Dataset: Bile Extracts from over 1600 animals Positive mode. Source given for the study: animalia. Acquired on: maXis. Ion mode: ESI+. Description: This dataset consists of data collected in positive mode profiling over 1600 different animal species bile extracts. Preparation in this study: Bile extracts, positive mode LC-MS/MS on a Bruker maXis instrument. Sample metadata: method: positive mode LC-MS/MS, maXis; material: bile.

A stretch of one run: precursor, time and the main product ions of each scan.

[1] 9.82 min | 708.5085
551.321:100 495.259:83 607.392:77 663.455:49 496.260:45 608.393:43 641.499:40 552.327:36 439.198:26 664.450:22 642.510:21 642.452:13 200.961:12 665.454:12 639.508:12 440.201:11 641.368:10 609.385:10

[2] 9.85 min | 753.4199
685.436:100 686.437:62 615.490:29 616.508:21 226.952:14 686.373:14 495.251:11 687.409:10 685.248:7 135.006:6 617.497:6 588.496:6 607.389:6 551.330:5 608.379:5 216.917:4 616.412:4 664.407:4

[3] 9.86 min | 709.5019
641.507:100 642.513:45 551.331:32 607.389:28 495.265:27 663.443:11 643.514:10 664.444:9 552.325:9 496.276:8 439.200:7 641.374:7 608.401:6 608.366:6 327.229:6 552.273:5 642.374:3 665.483:3

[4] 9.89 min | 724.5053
685.434:100 686.439:34 588.530:24 589.536:10 687.444:5 590.535:3

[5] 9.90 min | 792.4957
226.952:100 158.964:79 588.536:51 589.535:17 216.924:7 184.074:5 160.968:4 663.477:4 588.413:4 159.950:4 607.394:4 609.393:4 551.343:4 664.446:3 589.417:3 132.093:3 175.954:3 200.960:3

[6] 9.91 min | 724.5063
685.433:100 686.435:34 588.533:22 589.535:8 687.437:4

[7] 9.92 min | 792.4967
158.963:100 226.952:83 588.529:58 589.533:17 216.922:11 551.315:9 158.914:7 495.268:6 788.728:6 551.263:5 589.389:5 278.193:5 159.970:5 430.277:4 405.133:4 354.899:4 162.026:4 130.098:4

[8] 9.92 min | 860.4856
226.952:100 158.964:29 588.539:20 198.125:11 294.938:9 589.528:7 590.542:5 588.456:4 198.102:3 227.956:3 135.001:3 685.424:2 199.132:2

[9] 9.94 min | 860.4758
226.949:100 158.962:43 198.128:25 588.535:21 294.937:11 227.952:9 588.492:8 589.527:7 174.006:3 196.166:3 317.092:3 216.927:3 685.420:3 135.005:3 176.033:3 392.897:3 184.070:3 239.099:3

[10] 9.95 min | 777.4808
641.502:100 642.511:61 643.518:16 200.948:16 640.513:14 640.551:13 642.414:9 226.938:9 495.266:7 641.356:6 216.926:6 551.295:6 359.247:6 300.991:5 439.004:5 774.586:5 107.966:5 642.342:5

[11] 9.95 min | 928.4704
226.949:100 158.962:41 588.537:17 294.939:12 243.935:6 226.897:6 227.950:6 314.991:5 362.923:4 216.919:4 384.832:3 520.825:3 312.226:3 352.902:3 388.854:3 588.443:3

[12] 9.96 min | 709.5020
641.504:100 642.510:38 495.270:36 551.326:33 640.554:32 607.396:23 552.328:22 496.258:14 552.279:13 640.486:13 643.505:13 663.453:11 439.201:11 608.367:9 663.387:9 200.940:8 336.911:6 640.411:6

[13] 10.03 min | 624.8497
622.031:100 226.949:33 216.922:23 623.026:18 158.959:15 540.008:11 475.993:9 477.989:9 282.256:9 264.260:8 558.011:7 621.882:7 621.932:6 135.001:5 200.952:5 282.290:5 393.960:4 347.154:4

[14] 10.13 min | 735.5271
667.528:100 226.953:74 668.533:47 158.963:36 226.930:27 243.945:15 733.585:13 669.515:11 200.955:11 732.567:10 670.558:8 731.543:8 226.809:7 164.915:6 260.940:6 294.934:6 477.330:6

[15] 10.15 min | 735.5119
667.524:100 226.951:75 668.514:37 158.966:25 135.001:17 732.568:14 733.569:14 294.942:13 669.534:13 667.447:11 270.978:10 324.909:8 673.515:7 200.950:7 362.926:7 668.446:6 175.047:6 667.370:6

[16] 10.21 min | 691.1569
689.158:100 226.951:12 216.922:11 688.479:4 216.897:4 352.902:4 241.093:3 359.036:3 361.034:3 687.454:3 432.082:3 109.091:3 362.034:2 227.035:2 294.926:2 364.973:2 300.887:2 229.023:2

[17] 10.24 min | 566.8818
226.950:100 158.964:59 264.260:29 282.284:13 265.264:10 294.930:8 252.265:7 284.293:7 227.949:5 312.318:5 362.923:5 311.292:5 216.919:4 228.945:4 283.259:4

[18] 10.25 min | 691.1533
689.155:100 691.162:63 226.953:40 687.445:27 216.921:22 689.040:9 158.959:9 263.198:8 689.541:7 200.941:6 688.447:6 321.271:6 282.881:5 227.018:5 294.935:5 240.974:5 358.078:5

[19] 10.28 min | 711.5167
643.520:100 644.525:60 645.531:19 200.951:15 709.499:14 643.405:11 708.571:9 642.486:7 694.490:7 641.482:7 216.930:6 123.119:6 226.962:6 643.287:5 327.236:5

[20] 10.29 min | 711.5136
643.524:100 644.526:37 643.456:19 226.951:18 200.955:13 645.525:11 216.925:11 135.003:8 327.228:7 644.432:7 644.357:6 224.888:6 643.389:6 243.940:6 325.210:5 641.525:5 709.531:5 379.892:5

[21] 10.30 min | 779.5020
643.524:100 644.525:39 643.450:20 158.966:12 226.951:12 200.955:8 645.549:7 216.916:7 373.215:7 641.514:7 146.976:6 646.536:5 645.443:5 404.912:5 140.142:5 481.089:5 366.824:5 160.026:5

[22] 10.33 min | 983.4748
226.952:100 158.962:32 200.953:13 294.941:9 643.526:7 227.955:6 294.918:5 298.025:5 434.846:5 216.918:4 361.026:4 478.848:4 270.978:3 438.909:3 575.123:3 802.444:3 491.939:3 643.316:3

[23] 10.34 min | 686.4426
617.504:100 686.448:93 359.032:32 226.953:30 618.507:29 359.008:23 167.057:17 684.584:15 360.030:13 299.068:13 227.958:12 200.949:11 619.512:11 225.047:11 418.986:10 218.914:10 300.038:9 362.032:9

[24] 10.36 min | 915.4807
226.950:100 158.964:27 294.938:14 437.194:5 336.917:5 298.958:4 643.553:4 158.916:4 368.930:4

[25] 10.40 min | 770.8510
226.951:100 294.942:14 158.960:12 430.905:10 362.924:10 643.524:6 227.950:6 216.925:4 643.461:3 315.197:3 292.955:2 709.558:2

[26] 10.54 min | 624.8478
622.028:100 226.952:56 158.965:25 216.926:24 264.263:24 623.043:19 540.016:17 200.951:15 475.998:12 622.912:10 218.924:10 245.948:9 151.003:8 393.972:7 270.978:7 282.281:7 621.847:7 477.987:7

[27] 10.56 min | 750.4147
616.567:100 709.385:84 711.383:46 617.569:34 710.386:31 712.389:13 226.958:12 750.404:8 270.974:5 710.309:5 158.965:5 618.568:4 694.345:4 713.377:4 216.911:3 654.376:3 616.312:2 680.624:2

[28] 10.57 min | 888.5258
226.952:100 158.965:33 616.561:16 294.937:6 617.572:6 430.950:3 343.226:3 822.642:2 226.880:2 200.893:2

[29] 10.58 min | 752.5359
616.561:100 709.376:53 617.567:45 710.392:23 711.388:21 618.576:8 616.403:7 712.394:6 226.950:5 158.966:5 617.430:4 709.281:4 712.350:4 693.340:3 619.574:3 216.924:3 243.946:3 597.528:2

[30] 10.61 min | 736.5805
668.594:100 669.597:47 226.952:11 670.597:10 671.604:5 158.967:3 381.103:2 734.593:2

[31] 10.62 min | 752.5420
616.563:100 617.566:53 709.388:30 711.378:24 710.378:16 618.577:14 616.423:12 709.321:9 668.594:8 226.957:7 200.946:5 712.393:5 712.353:5 226.932:4 709.258:4 618.519:4 276.945:4 158.965:4

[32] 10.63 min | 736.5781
668.593:100 669.592:44 670.606:11 226.948:6 158.957:4 669.482:3 668.430:3

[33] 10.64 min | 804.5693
668.594:100 669.593:52 670.593:14 226.956:12 294.945:3 668.434:3 270.963:2

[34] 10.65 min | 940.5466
226.949:100 158.964:33 668.598:24 669.591:15 294.939:12 227.956:5 669.502:4 430.924:3 226.873:3 670.612:3 668.488:3 617.565:2 362.926:2

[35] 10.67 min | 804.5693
668.593:100 669.597:50 226.951:23 670.592:9 158.961:8 200.947:4 670.509:4 668.436:4 668.396:3 156.920:2 430.906:2 270.976:2 523.527:2

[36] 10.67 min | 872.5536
226.949:100 158.962:84 668.590:27 669.586:11 668.536:10 362.919:7 670.600:6 227.957:5 294.940:4 669.536:4 329.041:3 296.860:3 200.921:3

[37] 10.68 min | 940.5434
226.949:100 158.964:28 668.594:16 294.932:12 669.596:8 669.647:5 362.919:5 227.957:4 669.535:4 430.913:3 226.893:3 326.904:3 228.948:3 216.912:3 226.828:3 159.970:2 541.985:2 472.917:2

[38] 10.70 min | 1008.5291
226.952:100 158.962:24 362.932:14 668.599:13 430.909:8 159.971:5 294.934:4 669.607:4 566.914:4 162.048:3 498.900:3 160.952:3 464.908:3 670.578:3 200.960:3 223.057:3 226.901:3 607.813:2

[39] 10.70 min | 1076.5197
226.951:100 362.930:19 430.920:15 294.937:8 158.963:7 498.898:5 668.584:5 355.070:5 372.103:3 359.015:3 362.017:3 596.886:3 472.892:3 181.229:3 232.922:3 616.535:3 608.829:2 870.685:2

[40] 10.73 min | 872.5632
226.951:100 158.963:35 668.596:21 362.934:13 270.975:13 336.933:10 226.901:9 669.599:8 464.903:7 200.964:6 338.963:5 868.619:5 175.044:5 367.916:4 176.073:4

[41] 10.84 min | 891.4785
226.951:100 158.965:60 294.942:15 159.977:10 227.959:9 216.923:9 362.932:9 255.071:6 362.871:6 214.030:6 273.188:6 175.951:5 243.946:5 118.084:5 158.933:5 523.906:5 686.564:5

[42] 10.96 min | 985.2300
985.234:100 226.951:45 299.062:29 850.679:28 239.095:20 240.098:12 850.618:11 851.658:11 300.050:10 357.075:9 301.062:9 359.032:8 431.081:7 270.979:7 356.054:7 430.091:7 302.034:7 358.978:7

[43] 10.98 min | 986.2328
986.232:100 226.950:20 239.097:12 850.663:12 301.057:8 167.054:7 359.030:7 357.069:7 299.066:7 355.062:7 851.641:6 356.070:6 851.699:6 240.090:5 431.076:5 225.050:5 430.078:4 558.841:4

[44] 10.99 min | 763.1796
763.177:100 299.062:19 226.952:18 239.097:16 300.063:13 361.026:11 225.049:11 167.058:11 359.030:10 503.094:9 416.033:8 240.093:8 355.066:8 158.961:7 168.055:7 216.917:7 302.044:6 169.054:6

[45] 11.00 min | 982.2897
299.059:100 355.068:83 239.092:83 359.027:57 167.054:56 429.089:40 225.043:37 356.074:34 300.068:30 415.037:29 357.073:26 226.950:25 430.087:23 373.070:22 360.033:20 301.058:19 503.099:19 431.087:19

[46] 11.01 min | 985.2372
985.239:100 226.953:17 299.063:14 239.093:10 850.684:7 301.064:7 240.094:6 241.091:6 300.063:6 429.087:6 158.964:6 167.054:5 359.038:5 357.061:5 355.063:5 360.028:4 361.030:4 295.100:3

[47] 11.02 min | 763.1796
763.179:100 226.954:27 158.961:20 299.064:19 239.099:18 417.026:16 361.026:16 167.059:15 301.055:15 200.947:12 362.021:11 360.020:11 300.034:9 415.037:8 359.032:8 240.096:7 300.071:7 302.054:7

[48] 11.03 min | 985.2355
985.237:100 239.097:12 355.070:12 299.054:9 359.023:7 226.951:7 850.686:6 430.091:6 300.062:6 301.058:5 241.093:5 360.033:5 429.082:4 158.966:4 357.068:4 167.057:4 225.040:3 416.035:3

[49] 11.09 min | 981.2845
299.061:100 239.096:67 355.069:54 359.027:46 167.055:41 429.084:35 225.043:29 356.069:26 300.059:22 415.020:19 301.060:19 430.090:18 360.021:17 503.106:15 240.093:15 361.025:12 504.102:12 281.051:12

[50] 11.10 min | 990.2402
987.233:100 988.234:66 986.236:61 990.231:17 985.245:6 987.008:4 226.952:3 986.948:3 851.689:2 158.958:2

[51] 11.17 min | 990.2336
987.230:100 988.238:77 986.234:52 990.234:19 988.081:6 226.954:6 987.009:5 985.239:4 715.533:2

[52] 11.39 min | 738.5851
670.610:100 671.613:58 226.945:34 672.601:19 158.964:10 674.610:8 294.930:8 671.520:8 670.381:7 586.929:6 603.028:6 175.146:6 673.629:5 453.278:5

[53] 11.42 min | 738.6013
670.607:100 671.607:51 672.615:12 226.949:7 674.609:5 673.627:4 671.407:3 294.940:2

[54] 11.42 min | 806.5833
670.605:100 671.612:49 672.619:14 226.948:8 158.963:4 674.632:4 674.572:2 673.619:2

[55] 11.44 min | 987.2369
985.229:100 987.230:99 226.953:20 239.096:8 301.057:8 361.026:7 417.039:7 357.068:7 167.054:6 270.982:6 431.073:6 671.572:5 359.032:5 300.058:4 302.065:4 505.102:4 360.017:4 225.036:4

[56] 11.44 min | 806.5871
670.610:100 671.617:48 672.612:11 674.609:4 158.964:4 670.422:3 226.954:3 670.360:3

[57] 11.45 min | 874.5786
226.952:100 158.963:85 670.615:30 671.606:14 227.957:5 671.546:4 176.071:4 294.934:4 226.904:3 670.512:3 672.645:3 159.969:3 362.922:3

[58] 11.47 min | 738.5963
670.610:100 671.608:38 672.616:11 671.498:4 226.951:3 673.613:2

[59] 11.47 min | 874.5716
158.962:100 226.950:81 670.606:35 671.611:20 362.941:4 670.524:4 227.944:3 256.880:3

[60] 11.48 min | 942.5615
226.951:100 158.963:29 294.935:15 670.606:13 671.607:8 227.955:5
